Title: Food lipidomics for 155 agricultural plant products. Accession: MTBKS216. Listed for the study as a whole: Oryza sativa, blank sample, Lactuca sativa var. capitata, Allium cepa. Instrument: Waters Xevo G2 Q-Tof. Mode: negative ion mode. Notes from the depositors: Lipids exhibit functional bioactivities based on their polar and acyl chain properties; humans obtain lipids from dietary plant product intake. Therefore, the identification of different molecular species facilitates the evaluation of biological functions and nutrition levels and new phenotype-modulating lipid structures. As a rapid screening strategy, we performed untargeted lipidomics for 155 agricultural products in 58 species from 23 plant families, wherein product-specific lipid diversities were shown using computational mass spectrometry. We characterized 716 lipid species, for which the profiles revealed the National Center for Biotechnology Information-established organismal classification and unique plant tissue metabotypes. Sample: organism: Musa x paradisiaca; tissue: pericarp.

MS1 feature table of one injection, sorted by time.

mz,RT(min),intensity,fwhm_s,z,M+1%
1033.779,6.56,2.6e2,7,-,-
857.672,6.56,5.5e2,4,-,-
939.650,6.56,4.9e2,7,-,-
1443.932,6.56,3.9e2,4,-,-
756.448,6.56,3.9e2,5,-,-
127.046,6.56,3.0e2,5,-,-
954.604,6.57,6.1e2,7,-,-
1032.804,6.57,4.7e2,5,-,-
201.960,6.59,4.5e2,4,-,-
928.713,6.59,3.0e2,4,-,-
608.484,6.59,3.0e2,4,-,-
134.035,6.59,2.7e2,4,-,-
148.052,6.60,3.3e2,5,-,-
842.658,6.60,3.0e2,4,-,-
159.977,6.60,2.2e2,3,-,-
255.817,6.60,1.9e2,4,-,-
697.485,6.60,3.4e2,3,-,-
148.047,6.61,3.7e2,4,-,-
730.643,6.61,6.5e2,4,-,-
146.035,6.61,3.0e2,3,-,-
674.485,6.61,2.3e2,6,-,-
1059.770,6.61,5.5e2,3,-,-
729.415,6.61,3.9e2,2,-,-
758.475,6.61,3.2e2,2,-,-
770.692,6.61,2.3e2,2,-,-
870.625,6.61,2.2e2,4,-,-
842.669,6.62,7.6e2,2,-,-
1019.770,6.62,4.1e2,2,-,-
731.661,6.62,2.2e2,2,-,-
121.041,6.62,1.9e2,2,-,-
299.202,6.62,7.3e2,2,-,-
732.656,6.62,4.5e2,1,-,-
759.685,6.62,2.6e2,1,-,-
929.719,6.62,2.3e2,6,-,-
877.666,6.63,6.5e2,4,-,-
734.464,6.63,3.3e2,3,-,-
899.694,6.63,2.6e2,1,-,-
904.684,6.63,5.4e2,5,-,-
146.882,6.63,2.4e2,2,-,-
672.468,6.64,7.0e2,9,-,-
195.810,6.64,5.8e2,3,-,-
1044.753,6.64,3.2e2,3,-,-
320.720,6.64,3.0e2,2,-,-
928.717,6.64,2.5e2,3,-,-
465.473,6.64,2.1e2,2,-,-
255.826,6.64,2.0e2,1,-,-
699.493,6.64,7.6e2,1,-,-
905.682,6.64,5.2e2,2,-,-
187.942,6.64,4.1e2,2,-,-
1060.774,6.64,2.6e2,4,-,-
879.669,6.64,3.7e2,3,1,76
912.713,6.64,3.4e2,2,-,-
160.050,6.65,3.5e2,2,-,-
696.462,6.65,4.0e2,7,-,-
221.838,6.66,6.8e2,2,-,-
322.714,6.66,5.2e2,2,-,-
134.037,6.66,2.4e2,2,-,-
142.882,6.67,4.5e2,6,-,-
182.835,6.67,2.2e2,2,-,-
148.051,6.67,1.9e2,1,-,-
912.694,6.67,4.7e2,1,-,-
570.504,6.67,3.6e2,2,-,-
878.660,6.67,3.6e2,3,-,-
983.770,6.67,2.0e2,2,-,-
735.451,6.67,1.8e2,2,-,-
199.806,6.68,5.2e2,2,-,-
928.692,6.68,2.2e2,1,-,-
569.491,6.68,4.6e2,2,-,-
878.672,6.68,3.7e2,2,-,-
939.714,6.69,4.1e2,2,-,-
124.052,6.69,2.3e2,2,-,-
106.041,6.69,2.1e2,3,-,-
133.014,6.69,7.3e2,2,-,-
914.700,6.69,3.9e2,2,-,-
879.664,6.70,3.0e2,1,-,-
1419.936,6.70,2.2e2,3,-,-
732.440,6.70,2.0e2,3,-,-
197.810,6.70,7.5e2,2,-,-
693.454,6.70,5.7e2,7,-,-
191.020,6.70,2.8e2,2,-,-
842.652,6.70,2.4e2,4,-,-
697.480,6.71,3.8e2,7,-,-
221.844,6.71,3.2e2,3,-,-
698.483,6.71,3.0e2,3,-,-
146.967,6.71,2.6e2,2,-,-
318.721,6.71,2.5e2,2,-,-
840.645,6.71,1.9e2,4,-,-
124.049,6.72,3.3e2,1,-,-
1119.762,6.72,1.9e2,2,-,-
910.696,6.72,3.5e2,3,-,-
937.689,6.72,2.6e2,2,-,-
160.887,6.72,5.8e2,2,-,-
219.843,6.72,3.8e2,4,-,-
231.933,6.72,3.7e2,2,-,-
1130.810,6.72,2.6e2,3,-,-
887.688,6.73,4.9e2,2,-,-
899.710,6.73,2.4e2,2,-,-
673.478,6.73,6.8e2,5,-,-
880.684,6.74,7.6e2,7,1,87
199.804,6.74,7.0e2,1,-,-
121.036,6.74,6.8e2,2,-,-
136.042,6.74,3.6e2,2,-,-
734.453,6.75,2.0e2,2,-,-
322.717,6.75,6.1e2,2,-,-
123.055,6.75,3.5e2,4,-,-
137.037,6.75,2.5e2,2,-,-
485.283,6.75,2.1e2,3,-,-
693.453,6.75,6.6e2,2,-,-
197.809,6.75,6.5e2,3,-,-
144.881,6.76,5.1e2,10,-,-
142.883,6.76,3.1e2,3,-,-
871.702,6.76,2.7e2,2,-,-
195.811,6.77,5.8e2,6,-,-
187.941,6.77,2.4e2,3,-,-
953.669,6.77,2.4e2,3,-,-
848.599,6.77,2.3e2,2,-,-
299.201,6.78,8.0e2,7,-,-
137.026,6.78,2.6e2,3,-,-
160.842,6.78,2.4e2,2,-,-
286.754,6.78,2.1e2,2,-,-
734.460,6.78,2.7e2,1,-,-
221.846,6.78,2.4e2,2,-,-
139.005,6.78,2.1e2,3,-,-
146.878,6.78,1.9e2,1,-,-
133.013,6.78,3.6e2,2,-,-
856.665,6.78,2.5e2,5,-,-
756.430,6.79,2.0e2,3,-,-
1102.767,6.79,1.8e2,2,-,-
853.656,6.80,2.2e2,2,-,-
1035.791,6.80,6.2e2,5,-,-
880.665,6.80,5.0e2,2,-,-
142.886,6.80,3.7e2,2,-,-
320.717,6.81,4.8e2,7,-,-
691.440,6.81,2.6e2,6,-,-
693.455,6.81,5.8e2,3,-,-
699.507,6.81,2.2e2,3,-,-
696.465,6.82,4.8e2,3,-,-
1036.790,6.82,2.3e2,2,-,-
931.707,6.82,3.6e2,2,-,-
318.717,6.83,1.9e2,4,-,-
926.747,6.83,5.8e2,2,-,-
856.680,6.83,4.7e2,3,-,-
1096.783,6.83,3.8e2,4,-,-
180.858,6.83,2.0e2,4,-,-
142.880,6.84,6.1e2,3,-,-
109.038,6.85,8.1e2,2,-,-
255.822,6.85,3.9e2,1,-,-
697.472,6.86,6.1e2,2,-,-
136.053,6.86,3.9e2,2,-,-
109.040,6.86,6.7e2,1,-,-
133.043,6.87,1.9e2,3,-,-
480.486,6.87,7.7e2,2,-,-
1445.939,6.87,5.2e2,3,-,-
101.934,6.87,3.6e2,4,-,-
106.039,6.87,2.3e2,1,-,-
670.453,6.88,4.6e2,3,-,-
699.493,6.88,2.9e2,2,-,-
322.713,6.88,4.0e2,3,-,-
219.849,6.88,3.7e2,6,-,-
674.486,6.88,3.4e2,2,-,-
870.668,6.88,2.5e2,2,-,-
324.715,6.88,2.1e2,5,-,-
1022.665,6.88,1.8e2,2,-,-
134.897,6.89,2.0e2,3,-,-
868.687,6.89,6.8e2,4,-,-
693.448,6.89,4.8e2,3,-,-
322.717,6.89,4.5e2,2,-,-
299.200,6.91,6.5e2,2,-,-
123.053,6.91,2.0e2,2,-,-
695.457,6.91,6.3e2,5,-,-
106.041,6.91,2.8e2,2,-,-
694.457,6.91,2.5e2,3,-,-
901.702,6.91,2.2e2,1,-,-
699.500,6.91,5.3e2,2,-,-
322.713,6.92,6.4e2,2,-,-
925.733,6.93,7.2e2,2,-,-
201.800,6.93,2.2e2,3,-,-
195.814,6.94,6.3e2,4,-,-
797.692,6.94,4.3e2,4,-,-
694.464,6.94,2.5e2,2,-,-
320.714,6.95,6.5e2,3,-,-
127.051,6.95,4.1e2,2,-,-
1421.952,6.95,4.4e2,2,1,58
901.718,6.95,2.5e2,4,-,-
693.458,6.96,5.1e2,4,-,-
318.717,6.96,1.9e2,2,-,-
697.486,6.96,6.9e2,7,-,-
854.665,6.97,3.9e2,2,-,-
924.715,6.97,3.1e2,2,-,-
674.481,6.97,2.2e2,3,-,-
109.041,6.97,7.6e2,4,-,-
868.676,6.97,4.3e2,3,-,-
771.396,6.97,1.9e2,3,-,-
694.454,6.98,3.9e2,2,-,-
901.695,6.98,2.2e2,1,-,-
142.882,6.98,4.6e2,6,-,-
120.056,6.98,3.2e2,1,-,-
1450.959,6.98,3.0e2,4,-,-
127.047,6.98,2.1e2,3,-,-
695.465,6.99,7.1e2,3,-,-
982.624,6.99,2.7e2,2,-,-
136.049,7.00,1.8e2,2,-,-
134.896,7.00,4.6e2,2,-,-
221.844,7.00,3.4e2,4,-,-
133.013,7.00,2.2e2,3,-,-
199.807,7.01,4.3e2,14,-,-
134.033,7.01,2.6e2,2,-,-
121.027,7.01,2.2e2,2,-,-
219.849,7.01,5.5e2,4,-,-
672.469,7.01,7.3e2,6,-,-
324.711,7.01,5.0e2,2,-,-
1446.954,7.01,2.0e2,5,-,-
148.053,7.02,4.0e2,2,-,-
884.699,7.02,6.7e2,4,-,-
106.040,7.02,4.4e2,2,-,-
1009.793,7.02,3.8e2,1,1,45
139.006,7.02,3.0e2,2,-,-
124.050,7.03,3.3e2,1,-,-
146.966,7.03,2.5e2,2,-,-
146.879,7.03,2.5e2,1,-,-
159.977,7.04,3.7e2,1,-,-
136.049,7.04,2.9e2,2,-,-
187.939,7.04,2.0e2,3,-,-
870.627,7.04,6.9e2,1,-,-
1448.973,7.04,8.0e2,2,-,-
322.719,7.04,3.2e2,4,-,-
758.459,7.04,2.5e2,2,-,-
691.445,7.04,2.5e2,2,-,-
699.498,7.04,2.0e2,3,-,-
109.036,7.05,2.3e2,1,-,-
739.604,7.05,2.0e2,2,-,-
106.041,7.06,2.3e2,3,-,-
732.442,7.06,7.9e2,2,-,-
697.475,7.06,5.8e2,2,-,-
793.608,7.06,4.9e2,3,-,-
320.720,7.06,4.4e2,3,-,-
698.488,7.06,1.8e2,1,-,-
144.882,7.07,6.9e2,3,-,-
794.621,7.07,3.0e2,4,-,-
1035.797,7.07,2.5e2,3,-,-
795.610,7.07,2.1e2,3,-,-
162.842,7.07,1.9e2,2,-,-
884.686,7.08,5.3e2,4,-,-
1035.810,7.08,2.1e2,3,-,-
939.722,7.08,5.1e2,4,-,-
693.454,7.08,4.9e2,4,-,-
146.968,7.08,2.8e2,2,-,-
1037.792,7.09,3.5e2,4,-,-
734.459,7.09,2.7e2,3,-,-
1036.816,7.09,2.6e2,4,-,-
201.957,7.09,2.2e2,3,-,-
136.051,7.09,2.5e2,2,-,-
938.712,7.09,5.8e2,4,-,-
916.727,7.10,4.6e2,4,1,55
905.691,7.10,2.5e2,2,-,-
1087.854,7.10,2.0e2,4,-,-
672.481,7.11,5.3e2,2,-,-
300.205,7.11,2.7e2,2,-,-
146.964,7.11,4.2e2,1,-,-
133.010,7.11,3.6e2,2,-,-
906.695,7.11,3.0e2,2,-,-
124.053,7.12,3.0e2,3,-,-
144.923,7.12,1.8e2,2,-,-
144.879,7.12,7.0e2,3,-,-
883.702,7.12,4.5e2,2,-,-
670.459,7.12,4.5e2,7,-,-
286.753,7.12,2.7e2,3,-,-
699.487,7.12,2.5e2,3,-,-
221.844,7.13,3.7e2,4,-,-
905.714,7.13,3.7e2,2,-,-
694.453,7.13,3.0e2,3,-,-
785.600,7.14,2.0e2,3,-,-
786.623,7.14,2.3e2,2,-,-
673.478,7.14,3.9e2,3,-,-
795.630,7.15,5.0e2,4,-,-
136.051,7.15,2.4e2,2,-,-
109.043,7.15,5.6e2,3,-,-
693.442,7.15,5.2e2,2,-,-
938.726,7.15,3.3e2,3,-,-
912.465,7.15,2.6e2,1,-,-
1445.927,7.15,1.9e2,2,-,-
796.632,7.16,4.6e2,1,-,-
322.715,7.16,3.8e2,3,-,-
187.940,7.16,3.1e2,3,-,-
133.013,7.16,1.8e2,3,-,-
199.804,7.16,3.6e2,3,-,-
1449.961,7.16,2.9e2,1,-,-
882.707,7.17,3.7e2,2,1,78
142.881,7.17,4.1e2,5,-,-
754.432,7.17,3.3e2,2,-,-
868.674,7.17,2.1e2,3,-,-
144.884,7.18,5.0e2,4,-,-
908.706,7.18,3.1e2,1,-,-
300.207,7.18,1.8e2,2,-,-
697.476,7.18,5.2e2,1,-,-
320.722,7.18,4.3e2,2,-,-
485.286,7.18,2.5e2,3,-,-
121.039,7.18,2.3e2,3,-,-
649.604,7.18,1.9e2,2,-,-
1397.953,7.19,3.4e2,2,-,-
769.442,7.19,2.2e2,2,-,-
106.038,7.20,4.0e2,1,-,-
134.034,7.20,4.0e2,2,-,-
286.755,7.20,2.9e2,2,-,-
101.934,7.20,4.2e2,3,-,-
157.932,7.20,1.9e2,2,-,-
219.845,7.21,3.9e2,1,-,-
1449.995,7.21,2.7e2,2,-,-
699.491,7.22,4.4e2,1,-,-
133.013,7.22,2.2e2,2,-,-
1448.968,7.22,2.4e2,2,-,-
299.201,7.22,6.7e2,6,-,-
144.881,7.22,6.2e2,3,-,-
134.894,7.22,2.4e2,1,-,-
159.976,7.23,3.7e2,3,-,-
124.051,7.23,3.3e2,3,-,-
694.458,7.23,2.7e2,3,-,-
691.431,7.23,2.5e2,1,-,-
134.041,7.23,2.3e2,2,-,-
753.628,7.23,1.9e2,2,-,-
670.443,7.24,6.3e2,3,-,-
257.815,7.24,2.8e2,3,-,-
344.189,7.24,2.4e2,3,-,-
324.711,7.25,4.0e2,2,-,-
221.846,7.25,2.7e2,3,-,-
255.827,7.25,7.0e2,2,-,-
756.442,7.25,3.4e2,2,-,-
324.715,7.25,2.4e2,3,-,-
1424.982,7.25,1.8e2,2,-,-
320.719,7.25,6.0e2,3,-,-
1397.938,7.25,2.3e2,4,-,-
753.650,7.25,2.3e2,2,-,-
693.447,7.26,4.5e2,3,-,-
697.483,7.26,4.5e2,3,-,-
121.040,7.26,2.9e2,2,-,-
732.454,7.27,2.0e2,2,-,-
195.810,7.27,6.7e2,10,-,-
107.024,7.27,2.9e2,2,-,-
123.058,7.28,2.9e2,1,-,-
1449.970,7.28,2.5e2,3,-,-
699.499,7.28,2.6e2,2,-,-
130.043,7.28,2.0e2,2,-,-
691.441,7.28,2.0e2,2,-,-
146.962,7.28,1.9e2,2,-,-
142.883,7.30,3.2e2,8,-,-
953.757,7.30,3.0e2,6,-,-
180.860,7.31,2.5e2,1,-,-
115.003,7.31,2.1e2,2,-,-
123.054,7.31,5.3e2,2,-,-
162.841,7.31,2.3e2,3,-,-
257.824,7.31,2.2e2,2,-,-
697.463,7.32,3.2e2,3,-,-
137.037,7.32,2.0e2,3,-,-
288.759,7.32,1.9e2,1,-,-
219.844,7.32,4.3e2,2,-,-
146.967,7.32,2.3e2,2,-,-
144.923,7.32,2.2e2,2,-,-
243.955,7.32,2.0e2,6,-,-
255.825,7.33,2.5e2,4,-,-
137.022,7.34,2.3e2,2,-,-
138.020,7.34,2.8e2,2,-,-
952.729,7.34,2.7e2,3,-,-
101.934,7.34,2.3e2,4,-,-
756.453,7.35,6.9e2,2,-,-
181.939,7.35,1.9e2,3,-,-
670.455,7.35,4.4e2,3,-,-
672.464,7.35,7.1e2,8,1,66
826.727,7.35,4.4e2,2,-,-
221.844,7.35,3.2e2,3,-,-
694.444,7.35,2.2e2,4,-,-
929.744,7.35,1.8e2,3,-,-
144.882,7.36,5.5e2,6,-,-
109.043,7.36,7.4e2,4,-,-
1400.944,7.36,3.1e2,2,-,-
1088.851,7.36,2.5e2,2,-,-
157.934,7.36,1.8e2,2,-,-
299.202,7.37,6.4e2,1,-,-
133.012,7.37,2.1e2,2,-,-
134.034,7.37,1.8e2,2,-,-
148.054,7.37,2.0e2,1,-,-
199.804,7.37,6.0e2,1,-,-
324.714,7.37,3.4e2,2,-,-
300.209,7.37,2.6e2,2,-,-
231.933,7.38,2.4e2,2,-,-
146.968,7.38,2.3e2,2,-,-
673.486,7.39,3.0e2,1,-,-
611.539,7.39,3.0e2,3,-,-
146.879,7.39,2.4e2,3,-,-
698.481,7.39,4.2e2,2,-,-
756.434,7.39,2.3e2,2,-,-
320.718,7.40,3.3e2,4,-,-
734.466,7.40,2.9e2,2,-,-
219.844,7.40,5.6e2,1,-,-
146.965,7.41,3.3e2,1,-,-
107.023,7.41,2.4e2,2,-,-
729.421,7.41,1.9e2,2,-,-
611.551,7.41,4.6e2,2,-,-
732.446,7.41,2.1e2,2,-,-
734.456,7.42,2.6e2,5,-,-
931.729,7.43,1.8e2,1,-,-
